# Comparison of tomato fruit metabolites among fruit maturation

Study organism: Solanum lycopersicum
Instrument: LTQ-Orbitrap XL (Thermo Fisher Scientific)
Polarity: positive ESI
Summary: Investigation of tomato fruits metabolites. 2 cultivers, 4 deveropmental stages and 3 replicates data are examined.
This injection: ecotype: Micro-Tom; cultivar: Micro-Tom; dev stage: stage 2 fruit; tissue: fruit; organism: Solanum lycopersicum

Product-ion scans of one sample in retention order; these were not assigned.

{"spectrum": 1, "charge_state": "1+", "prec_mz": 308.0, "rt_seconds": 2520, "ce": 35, "peakList": {"265.7": 0.02, "279.8": 0.01, "289.9": 0.01, "307.7": 1.00}}

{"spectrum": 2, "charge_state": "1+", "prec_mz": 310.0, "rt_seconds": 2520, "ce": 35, "peakList": {"267.7": 0.03, "292.0": 0.01, "309.7": 1.00}}

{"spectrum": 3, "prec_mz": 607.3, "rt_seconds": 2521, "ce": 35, "peakList": {"395.1": 0.01, "607.1": 1.00}}

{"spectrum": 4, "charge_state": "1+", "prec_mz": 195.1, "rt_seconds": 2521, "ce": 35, "peakList": {"194.8": 1.00}}

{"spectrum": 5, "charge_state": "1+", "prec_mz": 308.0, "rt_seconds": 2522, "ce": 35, "peakList": {"265.7": 0.03, "307.7": 1.00}}

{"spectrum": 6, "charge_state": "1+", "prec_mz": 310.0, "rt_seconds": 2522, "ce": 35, "peakList": {"267.7": 0.03, "309.7": 1.00}}

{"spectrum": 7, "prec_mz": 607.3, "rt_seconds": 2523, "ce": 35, "peakList": {"395.0": 0.01, "396.1": 0.01, "607.1": 1.00}}

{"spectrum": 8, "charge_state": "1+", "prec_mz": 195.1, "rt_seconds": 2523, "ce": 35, "peakList": {"194.8": 1.00}}

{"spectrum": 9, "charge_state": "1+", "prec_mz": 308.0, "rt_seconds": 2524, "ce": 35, "peakList": {"265.7": 0.03, "307.7": 1.00}}

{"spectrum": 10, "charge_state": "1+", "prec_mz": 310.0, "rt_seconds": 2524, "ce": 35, "peakList": {"267.7": 0.03, "309.7": 1.00}}

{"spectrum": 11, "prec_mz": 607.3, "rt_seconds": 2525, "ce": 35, "peakList": {"395.9": 0.01, "607.1": 1.00}}

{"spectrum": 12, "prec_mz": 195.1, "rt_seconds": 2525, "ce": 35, "peakList": {"194.8": 1.00}}

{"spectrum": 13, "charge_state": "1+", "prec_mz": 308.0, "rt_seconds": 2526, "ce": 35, "peakList": {"265.7": 0.02, "307.8": 1.00}}

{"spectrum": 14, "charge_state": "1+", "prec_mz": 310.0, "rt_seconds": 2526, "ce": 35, "peakList": {"267.7": 0.02, "281.8": 0.01, "309.7": 1.00}}

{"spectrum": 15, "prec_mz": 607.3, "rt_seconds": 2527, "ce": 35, "peakList": {"396.1": 0.01, "607.1": 1.00}}

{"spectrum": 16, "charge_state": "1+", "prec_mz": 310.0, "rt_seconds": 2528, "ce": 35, "peakList": {"267.7": 0.02, "309.7": 1.00}}

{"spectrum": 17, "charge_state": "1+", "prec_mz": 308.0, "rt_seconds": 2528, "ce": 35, "peakList": {"265.8": 0.02, "307.7": 1.00}}

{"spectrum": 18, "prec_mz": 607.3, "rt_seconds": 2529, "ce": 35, "peakList": {"607.1": 1.00}}

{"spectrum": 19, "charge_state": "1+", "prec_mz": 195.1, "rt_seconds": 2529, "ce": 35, "peakList": {"194.8": 1.00}}

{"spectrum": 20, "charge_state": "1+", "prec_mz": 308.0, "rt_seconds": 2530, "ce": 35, "peakList": {"265.8": 0.02, "307.7": 1.00}}

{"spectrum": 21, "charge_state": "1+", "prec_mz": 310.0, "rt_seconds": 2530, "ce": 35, "peakList": {"267.7": 0.03, "281.8": 0.01, "309.7": 1.00}}

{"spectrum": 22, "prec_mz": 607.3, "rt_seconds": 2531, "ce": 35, "peakList": {"395.1": 0.01, "607.2": 1.00}}

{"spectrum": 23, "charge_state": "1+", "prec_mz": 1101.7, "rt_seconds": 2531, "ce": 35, "peakList": {"485.0": 0.09, "486.0": 0.09, "647.0": 0.13, "648.2": 0.14, "665.1": 0.68, "666.1": 1.00, "892.3": 0.16, "893.2": 0.23, "1044.2": 0.68, "1084.4": 0.53}}

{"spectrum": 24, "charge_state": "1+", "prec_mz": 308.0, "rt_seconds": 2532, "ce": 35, "peakList": {"265.8": 0.02, "307.8": 1.00}}

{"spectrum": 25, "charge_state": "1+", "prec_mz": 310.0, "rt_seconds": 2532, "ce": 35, "peakList": {"267.8": 0.02, "309.8": 1.00}}

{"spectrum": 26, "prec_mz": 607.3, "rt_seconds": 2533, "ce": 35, "peakList": {"396.0": 0.01, "607.1": 1.00}}

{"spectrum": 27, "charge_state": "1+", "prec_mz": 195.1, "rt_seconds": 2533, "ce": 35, "peakList": {"194.8": 1.00}}

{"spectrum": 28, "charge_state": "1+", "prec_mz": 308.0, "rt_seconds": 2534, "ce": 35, "peakList": {"265.8": 0.03, "279.8": 0.01, "307.7": 1.00}}

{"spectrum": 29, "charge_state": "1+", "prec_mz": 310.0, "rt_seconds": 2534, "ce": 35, "peakList": {"267.7": 0.02, "309.7": 1.00}}

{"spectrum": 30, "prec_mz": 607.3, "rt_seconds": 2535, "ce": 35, "peakList": {"396.1": 0.01, "607.1": 1.00}}
